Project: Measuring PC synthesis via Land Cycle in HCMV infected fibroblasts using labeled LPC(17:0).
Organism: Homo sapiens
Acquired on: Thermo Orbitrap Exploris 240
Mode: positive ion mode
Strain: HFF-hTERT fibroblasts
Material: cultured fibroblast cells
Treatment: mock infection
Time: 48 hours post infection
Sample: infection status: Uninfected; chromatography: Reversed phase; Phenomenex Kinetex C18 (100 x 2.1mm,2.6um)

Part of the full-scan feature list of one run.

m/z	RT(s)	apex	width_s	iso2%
658.410	1184	6.6e4	35	-
449.155	1189	5.5e4	76	-
414.269	1194	2.6e5	584	-
596.358	1194	4.9e4	61	-
935.881	1197	4.6e4	44	-
962.908	1198	4.8e4	95	-
631.482	1200	6.1e4	81	-
565.435	1200	5.9e4	34	-
904.831	1203	6.2e4	9	-
882.759	1204	5.0e4	36	-
474.071	1205	1.4e5	232	-
878.816	1206	5.9e4	44	-
470.369	1208	7.2e4	231	-
570.370	1212	4.9e4	17	-
446.290	1216	4.9e4	30	-
214.217	1218	5.0e4	62	-
772.273	1223	4.6e4	145	-
279.249	1224	4.6e4	33	-
703.584	1225	7.3e4	103	-
970.878	1225	4.9e4	41	-
838.784	1242	4.5e4	58	-
488.337	1243	9.3e4	132	-
904.831	1243	5.8e4	49	-
353.266	1253	6.1e4	199	-
907.258	1253	5.0e4	165	-
648.525	1255	9.7e4	150	-
878.816	1260	6.2e4	15	-
904.831	1260	5.3e4	7	-
429.089	1264	4.8e4	66	-
401.184	1268	6.8e4	48	-
559.493	1272	4.9e4	30	-
490.316	1276	7.1e4	73	-
902.727	1276	6.2e4	38	-
420.246	1277	7.1e4	47	-
594.262	1278	4.6e4	44	-
626.233	1286	4.6e4	94	-
513.843	1289	1.1e5	63	-
363.157	1290	1.6e5	587	-
696.613	1291	4.6e4	30	-
904.831	1292	6.8e4	14	-
